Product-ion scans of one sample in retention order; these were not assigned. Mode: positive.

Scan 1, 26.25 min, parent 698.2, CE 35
(287.1, 100),(288.1, 53),(329.1, 6),(330.2, 4),(449.1, 42),(450.1, 36),(517.1, 5),(518.2, 5),(535.0, 12),(536.0, 11),(680.1, 4)

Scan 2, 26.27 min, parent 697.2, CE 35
(287.1, 100),(329.1, 6),(449.1, 48),(517.1, 6),(535.1, 14),(679.1, 5)

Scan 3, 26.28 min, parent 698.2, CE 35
(287.1, 100),(288.1, 50),(329.1, 7),(330.1, 4),(449.0, 41),(450.0, 35),(517.1, 3),(518.1, 4),(535.0, 11),(536.1, 13),(559.1, 3),(560.2, 4),(662.2, 4),(679.1, 5),(680.1, 8)

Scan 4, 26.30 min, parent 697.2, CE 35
(287.1, 100),(329.1, 7),(449.0, 51),(517.1, 6),(535.1, 14),(559.1, 6),(661.1, 6),(679.2, 10)

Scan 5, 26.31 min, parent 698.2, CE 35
(287.1, 100),(288.1, 72),(329.1, 7),(330.2, 6),(449.1, 38),(450.1, 53),(491.1, 3),(492.2, 5),(517.1, 3),(518.1, 6),(535.1, 9),(536.0, 18),(540.1, 5),(559.2, 8),(560.2, 18),(578.1, 4),(644.2, 6),(661.3, 5),(662.1, 15),(679.1, 9),(680.1, 36)

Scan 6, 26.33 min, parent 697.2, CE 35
(287.1, 100),(329.1, 7),(449.1, 51),(473.1, 4),(491.2, 5),(517.2, 6),(535.1, 15),(539.1, 3),(559.2, 17),(643.1, 6),(661.1, 13),(679.1, 26)

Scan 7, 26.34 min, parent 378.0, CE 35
(310.0, 100)

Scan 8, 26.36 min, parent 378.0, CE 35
(310.0, 100)

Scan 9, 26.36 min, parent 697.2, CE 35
(287.1, 100),(329.2, 7),(449.2, 51),(473.2, 6),(491.2, 10),(497.2, 5),(515.2, 3),(517.1, 7),(535.0, 15),(539.2, 7),(541.2, 3),(559.1, 34),(577.1, 6),(643.2, 13),(661.1, 27),(679.1, 58)

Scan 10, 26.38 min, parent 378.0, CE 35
(310.0, 100)

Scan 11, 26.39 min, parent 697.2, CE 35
(287.1, 100),(329.1, 7),(449.1, 53),(473.2, 7),(491.2, 15),(497.2, 6),(515.2, 5),(517.1, 7),(535.0, 16),(539.2, 9),(541.2, 5),(559.1, 50),(577.1, 9),(643.1, 17),(661.2, 38),(679.0, 82)

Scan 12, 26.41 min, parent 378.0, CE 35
(310.0, 100)

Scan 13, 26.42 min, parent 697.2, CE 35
(287.1, 100),(329.2, 8),(449.1, 55),(473.1, 10),(491.1, 16),(497.2, 8),(515.1, 5),(517.1, 8),(535.1, 14),(539.1, 10),(541.1, 5),(559.1, 55),(577.1, 8),(643.2, 20),(661.2, 39),(679.1, 84)

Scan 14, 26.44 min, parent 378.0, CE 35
(310.0, 100)

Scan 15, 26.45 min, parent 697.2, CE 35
(287.1, 100),(329.1, 7),(449.1, 58),(473.2, 9),(491.1, 14),(497.1, 6),(515.3, 4),(517.1, 6),(534.6, 4),(535.2, 10),(539.2, 10),(541.2, 5),(559.1, 46),(577.2, 8),(643.1, 19),(661.2, 39),(679.0, 79)

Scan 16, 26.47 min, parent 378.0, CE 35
(309.9, 100)

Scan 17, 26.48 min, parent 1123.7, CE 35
(994.6, 8),(1037.6, 4),(1065.6, 100),(1066.7, 3),(1095.7, 4),(1105.7, 25)

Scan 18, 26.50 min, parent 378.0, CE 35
(310.0, 100)

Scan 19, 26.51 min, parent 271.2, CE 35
(119.1, 5),(125.0, 6),(135.1, 11),(144.2, 7),(146.0, 7),(149.0, 9),(179.2, 7),(182.2, 14),(185.0, 39),(190.2, 9),(196.2, 6),(202.6, 11),(217.2, 20),(225.0, 100),(226.4, 7),(227.2, 19),(229.2, 39),(230.1, 10),(235.2, 14),(239.2, 12),(243.1, 49),(245.0, 16),(247.8, 6),(249.9, 15),(250.9, 21),(253.1, 58),(256.1, 10),(262.2, 11)

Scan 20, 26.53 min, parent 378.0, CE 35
(310.0, 100)

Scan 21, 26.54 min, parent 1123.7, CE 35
(994.6, 8),(1037.6, 4),(1065.6, 100),(1066.7, 3),(1095.6, 3),(1105.7, 24)

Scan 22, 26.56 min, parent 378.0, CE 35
(310.0, 100)

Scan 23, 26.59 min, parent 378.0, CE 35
(310.0, 100)

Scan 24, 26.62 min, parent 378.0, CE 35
(310.0, 100)

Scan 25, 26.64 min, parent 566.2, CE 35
(410.1, 3),(427.2, 8),(428.1, 34),(476.2, 4),(482.2, 4),(500.2, 6),(512.1, 33),(530.1, 69),(548.1, 100)

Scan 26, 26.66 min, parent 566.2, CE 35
(410.1, 3),(427.1, 7),(428.1, 34),(476.1, 4),(482.2, 5),(500.3, 6),(512.1, 32),(530.1, 68),(548.1, 100)

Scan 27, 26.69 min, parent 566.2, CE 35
(410.2, 3),(427.1, 7),(428.1, 36),(476.2, 4),(482.2, 5),(500.3, 7),(512.2, 33),(530.1, 68),(548.1, 100)

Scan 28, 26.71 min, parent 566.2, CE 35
(410.3, 4),(427.1, 6),(428.1, 31),(476.2, 4),(482.2, 5),(500.2, 6),(512.2, 30),(530.1, 64),(548.1, 100)

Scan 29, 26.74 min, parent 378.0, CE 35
(310.0, 100)

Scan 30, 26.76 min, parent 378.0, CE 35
(310.0, 100)

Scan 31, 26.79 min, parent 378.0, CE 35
(310.0, 100)

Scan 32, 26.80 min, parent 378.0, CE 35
(310.0, 100)

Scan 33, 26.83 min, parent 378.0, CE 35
(310.0, 100)

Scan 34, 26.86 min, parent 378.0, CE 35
(310.0, 100)

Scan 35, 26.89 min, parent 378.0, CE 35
(310.0, 100)

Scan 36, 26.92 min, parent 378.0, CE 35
(310.0, 100)

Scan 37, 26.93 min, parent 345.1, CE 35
(259.1, 5),(271.1, 5),(301.1, 100)

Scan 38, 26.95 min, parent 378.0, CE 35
(309.9, 100)

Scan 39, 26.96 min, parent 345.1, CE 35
(259.2, 7),(271.1, 4),(301.1, 100)

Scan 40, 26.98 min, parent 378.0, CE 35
(310.0, 100)

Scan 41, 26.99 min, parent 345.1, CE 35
(259.2, 6),(271.1, 4),(301.2, 100)

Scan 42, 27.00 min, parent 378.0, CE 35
(310.0, 100)

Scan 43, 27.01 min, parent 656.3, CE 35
(259.2, 13),(315.2, 100),(325.2, 3),(381.1, 5),(403.1, 3),(441.2, 6),(459.2, 11),(476.5, 5),(477.2, 14),(638.2, 4)

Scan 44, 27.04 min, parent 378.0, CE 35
(310.0, 100)

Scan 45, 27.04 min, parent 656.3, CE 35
(259.2, 16),(315.3, 100),(381.1, 4),(423.3, 3),(441.2, 5),(459.1, 4),(477.1, 16),(638.2, 3)

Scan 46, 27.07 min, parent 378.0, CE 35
(309.9, 100)

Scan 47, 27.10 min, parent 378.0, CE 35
(310.0, 100)

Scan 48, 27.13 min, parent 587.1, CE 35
(467.2, 3),(497.1, 4),(527.2, 4),(551.2, 12),(569.1, 100)

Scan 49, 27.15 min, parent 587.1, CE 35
(467.2, 4),(497.2, 4),(527.1, 4),(551.1, 13),(569.2, 100)

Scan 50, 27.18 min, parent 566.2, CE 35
(410.2, 4),(427.2, 5),(428.2, 23),(446.2, 6),(458.2, 5),(470.3, 4),(482.1, 10),(500.1, 23),(512.2, 25),(530.1, 44),(548.1, 100)

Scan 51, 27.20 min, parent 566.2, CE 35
(410.1, 3),(427.2, 4),(428.1, 20),(446.1, 6),(458.2, 5),(470.3, 4),(482.2, 9),(500.1, 22),(512.1, 24),(530.1, 43),(548.1, 100)

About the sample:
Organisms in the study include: Glycyrrhiza glabra, Glycyrrhiza pallidiflora, Glycyrrhiza uralensis
Acquired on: LTQ-FT (Thermo Fisher Scientific)
Sample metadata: tissue: leaf; isolate: KDRI2022_SE34_GU0001; organism: Glycyrrhiza uralensis
Data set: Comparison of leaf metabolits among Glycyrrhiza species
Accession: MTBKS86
